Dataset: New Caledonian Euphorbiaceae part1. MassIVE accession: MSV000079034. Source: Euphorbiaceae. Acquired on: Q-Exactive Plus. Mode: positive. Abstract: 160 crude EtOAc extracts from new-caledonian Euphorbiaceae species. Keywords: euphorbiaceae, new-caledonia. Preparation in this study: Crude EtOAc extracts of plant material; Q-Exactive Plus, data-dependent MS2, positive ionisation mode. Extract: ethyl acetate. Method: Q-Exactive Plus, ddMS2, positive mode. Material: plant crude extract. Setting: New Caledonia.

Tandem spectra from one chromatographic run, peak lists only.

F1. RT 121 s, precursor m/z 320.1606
84.081:9 126.103:7 192.113:4 206.129:6 246.161:3 248.103:91 249.106:4 258.160:7 274.155:3 276.170:75 277.173:5 292.165:7 320.160:100

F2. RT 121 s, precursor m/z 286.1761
84.081:10 99.081:36 126.103:18 156.077:4 170.092:10 178.133:3 180.113:64 181.117:3 196.108:7 210.160:8 212.102:3 222.124:100 223.127:6 236.139:13 254.150:36 268.166:5

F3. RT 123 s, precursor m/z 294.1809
63.885:3 69.034:3 84.081:21 109.076:3 110.060:2 126.102:4 138.127:3 140.107:2 152.082:4 158.117:2 166.097:4 180.076:4 204.113:3 206.092:7 206.128:2 208.108:3 208.144:4 210.124:2 220.144:2 222.124:2 248.175:5 252.134:2 262.155:3 266.185:5 275.158:2 276.170:35 277.173:2 294.180:100

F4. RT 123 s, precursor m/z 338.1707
84.081:9 110.060:5 126.102:4 208.108:12 209.079:11 210.086:5 218.093:4 218.128:4 222.123:10 230.128:7 244.144:34 245.148:3 246.123:13 262.154:14 264.134:12 276.171:4 278.113:14 288.134:23 304.165:5 306.144:100 307.147:7 338.171:8

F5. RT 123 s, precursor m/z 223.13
57.070:15 58.066:22 67.055:26 83.049:24 84.081:71 85.065:24 86.035:9 99.081:14 109.076:30 110.060:31 126.102:23 142.097:23 152.082:27 156.076:10 157.078:7 165.089:10 166.097:7 170.092:16 177.102:7 178.097:24 180.113:17 181.102:6 196.144:6 205.097:36 206.101:7 206.128:26 214.126:9 223.127:100

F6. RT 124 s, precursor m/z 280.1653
84.081:47 99.081:2 109.076:9 126.103:16 127.076:8 152.082:5 154.086:2 155.070:2 196.108:2 234.160:6 248.139:13 252.171:9 262.155:9 280.166:100

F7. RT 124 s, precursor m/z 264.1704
63.991:5 84.081:7 85.065:1 109.076:4 110.097:2 126.103:5 128.107:8 138.102:1 138.128:3 152.082:3 164.082:3 164.118:5 166.098:8 194.092:2 198.124:2 204.113:10 205.117:3 206.129:18 210.088:1 218.129:6 219.151:1 222.124:2 232.145:1 236.140:1 236.175:7 245.148:1 246.160:5 264.171:100

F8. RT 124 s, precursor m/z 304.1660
84.081:14 99.044:2 109.077:3 110.060:1 126.103:5 142.097:2 164.082:4 166.097:3 168.102:2 180.077:1 189.102:2 192.113:5 196.096:4 204.113:13 205.121:7 206.129:29 207.132:2 232.107:2 234.123:2 244.144:4 258.160:3 259.164:2 271.132:2 276.171:11 286.155:28 287.158:2 304.166:100

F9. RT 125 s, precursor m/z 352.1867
84.081:3 192.077:23 210.087:100 211.091:4 224.103:8 292.165:5 334.176:49 335.179:4 352.186:9

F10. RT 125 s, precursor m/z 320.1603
84.081:30 99.081:3 109.076:3 126.102:15 152.081:4 164.081:4 169.085:6 192.113:3 204.112:6 205.121:37 206.127:4 220.108:3 236.115:4 243.136:13 244.143:6 246.160:20 248.103:7 248.176:7 256.144:4 258.160:31 259.165:3 274.154:63 275.158:5 276.170:11 288.134:3 292.165:5 302.149:8 320.160:100

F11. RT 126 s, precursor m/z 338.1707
84.081:31 109.076:6 126.103:16 145.028:5 152.082:7 177.054:20 178.097:7 184.108:8 194.092:5 204.113:7 206.092:8 207.100:9 208.108:28 218.129:8 222.123:100 224.139:6 238.155:5 244.144:13 246.123:7 262.154:30 264.134:10 276.170:7 278.149:7 288.134:7 305.167:6 306.144:42 320.159:5 338.169:23

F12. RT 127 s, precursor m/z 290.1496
84.081:10 126.103:3 218.165:21 244.144:16 246.160:100 247.131:5 247.163:7 262.155:4 272.139:4 290.150:49

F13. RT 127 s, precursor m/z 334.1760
63.982:10 84.081:14 109.076:5 126.103:4 164.082:16 191.070:35 193.145:5 206.128:8 219.123:8 236.150:10 242.128:3 252.146:5 256.144:47 257.151:16 274.155:6 284.139:100 285.143:7 316.165:43 334.175:15

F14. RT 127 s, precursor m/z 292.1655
84.081:4 126.103:3 166.097:3 246.160:90 247.163:11 264.170:18 274.155:13 292.165:100

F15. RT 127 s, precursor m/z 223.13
57.071:10 58.066:9 67.055:15 83.050:4 84.081:49 85.065:14 85.084:4 99.081:4 109.076:16 109.101:6 110.060:29 126.103:16 135.055:9 149.107:4 152.082:28 156.076:8 157.078:3 170.092:4 177.102:8 178.097:13 180.114:6 192.113:4 196.144:3 205.097:41 206.101:8 206.128:8 208.108:3 223.127:100

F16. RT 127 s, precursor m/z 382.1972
64.064:7 73.065:14 84.081:11 101.060:23 126.103:31 129.055:7 147.065:3 152.082:10 178.097:100 180.077:3 197.081:6 206.129:3 208.144:3 231.100:3 262.119:4 262.154:3 263.125:6 264.134:3 290.150:4 322.175:5 350.171:9 364.188:12 382.197:36

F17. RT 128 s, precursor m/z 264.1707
84.081:8 126.103:16 152.082:4 163.086:4 164.081:6 204.113:4 206.128:3 246.160:100 247.163:7 264.170:29

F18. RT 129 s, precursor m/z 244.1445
58.066:1 67.055:2 84.081:2 109.076:1 126.103:13 163.087:1 178.097:2 201.102:1 226.134:14 227.118:7 229.121:1 244.144:100

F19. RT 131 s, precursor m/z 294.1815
65.041:3 84.081:24 97.065:6 109.076:2 126.103:15 152.082:4 164.081:2 166.097:6 204.113:6 205.118:2 206.093:2 206.126:2 206.164:4 210.124:2 220.144:6 233.147:2 234.160:32 235.162:2 248.176:4 262.155:22 263.158:2 266.186:5 275.158:5 276.170:48 277.174:3 294.181:100

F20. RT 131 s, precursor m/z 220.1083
63.971:2 67.055:2 84.045:3 84.081:10 109.076:36 110.060:6 110.079:2 112.039:25 137.034:3 147.092:2 152.045:1 154.061:5 164.118:2 174.102:1 175.086:7 192.113:15 193.116:1 202.097:2 203.081:4 220.108:100

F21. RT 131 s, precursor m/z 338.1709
84.081:19 99.044:6 109.076:8 114.091:5 126.103:8 142.097:5 152.082:5 164.082:5 177.054:6 190.097:9 192.076:10 194.092:10 206.092:25 206.128:8 207.100:23 208.108:56 208.143:9 210.086:7 218.128:12 220.144:10 222.123:92 226.155:11 236.103:12 262.155:100 263.159:7 264.134:12 306.145:34 338.170:9

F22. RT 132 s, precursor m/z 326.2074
64.037:4 69.034:2 72.081:1 84.081:2 85.065:2 126.103:1 142.097:4 166.134:2 182.128:2 210.123:12 226.155:8 238.119:1 242.150:20 282.180:6 294.181:6 308.196:12 309.200:1 326.207:100

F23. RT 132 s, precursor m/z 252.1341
69.034:4 84.081:6 99.081:3 189.066:4 190.098:5 206.093:100 207.096:6 220.108:21 222.124:16 252.135:19

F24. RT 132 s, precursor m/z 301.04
63.970:8 84.081:6 126.103:5 180.077:4 189.054:6 195.101:4 210.124:16 217.050:44 245.045:91 246.049:6 273.040:100 274.043:7

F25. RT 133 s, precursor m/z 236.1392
73.065:2 83.050:2 84.081:6 85.065:2 100.076:12 109.076:5 110.060:12 123.055:1 125.071:2 128.071:3 153.066:2 159.092:1 166.098:6 166.122:1 170.093:2 176.118:5 178.097:1 178.134:3 190.097:1 191.118:2 193.120:2 204.113:6 205.119:1 208.144:27 209.148:1 219.112:8 221.115:2 236.139:100

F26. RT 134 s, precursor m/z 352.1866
126.101:4 292.166:52 293.169:4 306.181:19 334.176:100 335.180:7 352.187:43

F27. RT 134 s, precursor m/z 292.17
65.099:3 84.080:15 96.080:8 109.075:9 110.060:4 149.070:3 162.127:5 190.097:4 190.134:5 204.113:20 204.149:15 205.121:65 206.128:10 220.108:23 221.112:62 222.114:12 232.145:44 246.160:31 247.164:5 274.155:100 275.159:8 292.166:90

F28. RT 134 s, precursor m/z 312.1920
84.081:100 85.065:6 87.045:19 94.065:10 96.081:6 109.065:16 109.076:4 126.103:14 141.091:64 142.096:3 151.039:4 169.086:10 169.098:5 205.098:3 229.119:4 252.171:9 262.156:7 280.166:22 294.182:7 312.193:54

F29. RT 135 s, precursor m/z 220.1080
67.054:2 84.045:3 84.081:10 109.076:33 110.060:5 112.039:24 137.034:4 147.091:2 154.060:5 174.102:2 175.086:7 192.113:13 202.097:3 203.081:4 220.107:100

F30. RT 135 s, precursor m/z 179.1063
59.050:3 81.070:3 91.054:5 93.070:13 95.049:3 105.070:9 107.085:33 109.065:2 109.101:4 110.060:3 119.049:2 119.085:5 121.065:6 123.044:2 123.117:2 133.101:54 134.104:3 134.956:4 135.116:3 137.059:3 137.096:2 151.111:3 161.096:26 179.106:100

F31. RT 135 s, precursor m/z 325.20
84.081:12 110.060:3 180.113:14 204.113:4 206.129:13 210.124:3 218.165:5 242.150:5 246.160:61 247.163:18 264.170:6 274.155:27 275.158:10 292.165:100 293.168:37 308.196:4

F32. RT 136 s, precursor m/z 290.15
84.081:5 135.092:4 192.113:15 216.149:100 217.153:5 220.108:46 244.144:91 245.148:7 246.160:4 290.150:10

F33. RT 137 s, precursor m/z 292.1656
69.034:3 84.081:20 109.076:5 110.060:7 110.096:5 126.102:14 138.091:5 152.118:3 180.113:18 204.113:13 204.150:5 205.121:12 206.128:22 217.152:3 218.165:9 221.111:3 232.144:18 245.147:3 246.160:92 247.163:7 264.170:10 274.154:42 275.157:3 292.165:100

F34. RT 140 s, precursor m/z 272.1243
58.066:4 59.050:100 84.081:5 98.071:8 126.103:6 158.092:15 182.128:20 226.118:4

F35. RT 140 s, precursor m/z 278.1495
84.081:3 126.102:2 150.127:2 174.102:2 189.126:3 190.133:48 191.137:2 208.108:2 214.134:5 217.120:4 218.128:5 232.144:6 242.128:5 260.139:26 278.149:100

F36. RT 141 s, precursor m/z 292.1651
204.113:22 205.121:8 246.160:15 274.155:100 275.158:7 292.165:32

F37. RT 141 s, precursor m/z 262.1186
67.055:3 84.081:6 109.076:3 110.060:2 150.066:7 152.082:2 173.108:3 174.103:5 188.119:4 189.126:2 190.134:62 191.137:3 196.071:5 204.113:4 206.093:3 216.113:73 217.117:4 218.129:36 219.136:8 220.144:9 234.123:28 244.144:2 262.118:100

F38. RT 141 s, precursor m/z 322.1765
84.081:15 109.065:5 109.076:3 110.060:2 126.103:4 138.091:3 141.091:8 178.097:3 180.113:11 192.113:3 204.113:2 219.125:2 220.108:3 220.125:3 234.124:6 244.145:45 245.147:3 246.160:5 258.160:6 260.176:8 262.154:4 272.139:16 276.171:32 277.173:2 290.150:9 294.181:2 304.166:20 322.176:100

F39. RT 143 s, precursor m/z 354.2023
58.066:1 84.081:6 109.076:1 126.103:7 129.054:1 152.082:4 154.097:4 178.097:1 180.113:11 208.145:3 210.124:3 226.154:1 238.155:3 240.134:3 248.139:1 252.134:13 262.155:5 270.144:30 276.171:2 290.149:10 294.181:30 295.184:1 308.198:2 322.176:7 336.191:29 337.195:2 354.202:100

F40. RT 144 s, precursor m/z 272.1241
59.050:100 98.072:5 158.092:45 182.128:11

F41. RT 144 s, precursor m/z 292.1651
64.885:3 84.081:25 96.081:16 109.076:11 110.060:11 110.096:3 124.075:7 126.102:4 149.071:6 162.127:7 166.097:3 180.113:10 187.123:3 204.113:30 204.149:31 205.120:7 206.128:23 215.117:4 218.164:5 232.144:100 233.147:7 246.160:63 247.163:3 264.170:7 274.154:44 292.165:92

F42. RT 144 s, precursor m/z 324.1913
84.081:7 180.113:9 206.128:9 218.165:3 246.160:46 264.170:5 274.154:25 292.165:100 293.168:6 306.180:4

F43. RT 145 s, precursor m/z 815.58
81.969:1 137.174:1 183.810:1 302.046:1 772.540:1 815.579:100

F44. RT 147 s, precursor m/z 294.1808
84.081:9 109.065:29 109.076:6 141.091:100 142.094:3 152.082:4 154.086:4 169.086:12 234.160:6 262.154:19 276.170:9 294.181:12

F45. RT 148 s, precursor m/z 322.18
63.985:6 84.080:7 99.081:5 178.097:20 180.113:33 206.092:4 244.144:4 246.159:4 248.139:11 262.154:34 276.170:4 290.149:100 291.152:6 304.164:3 322.176:24

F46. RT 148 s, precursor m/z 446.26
84.081:31 192.113:23 193.116:3 206.128:100 207.136:85 208.142:25 226.155:3 232.144:7 274.191:12 275.193:4 317.197:28 318.200:10

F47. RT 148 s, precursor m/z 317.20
84.081:16 109.076:4 178.133:3 192.113:37 206.128:100 207.136:37 208.144:8 232.144:5

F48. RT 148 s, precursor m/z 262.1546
63.949:4 84.081:10 108.081:3 109.076:6 110.060:5 111.080:4 126.091:3 137.070:4 179.081:3 192.150:4 204.113:12 205.120:3 216.149:6 220.144:100 221.147:7 234.160:6 244.144:9 262.154:86

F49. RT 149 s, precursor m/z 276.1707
64.033:3 84.081:6 109.076:2 111.055:1 126.103:9 152.081:2 164.082:1 166.097:2 192.113:22 193.116:2 204.113:6 206.128:1 210.087:2 219.168:1 220.108:22 221.111:1 230.165:13 244.144:1 246.160:1 247.163:9 248.176:5 258.160:21 259.164:1 276.170:100

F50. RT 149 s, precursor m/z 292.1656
63.966:4 84.081:8 109.076:3 110.060:3 110.096:3 138.091:2 180.113:13 204.113:5 206.129:12 218.165:4 234.123:2 246.160:62 247.163:9 264.170:11 274.155:28 292.165:100

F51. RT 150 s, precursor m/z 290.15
84.081:11 110.097:4 218.165:5 220.108:8 244.144:12 246.160:100 247.163:8 290.150:7
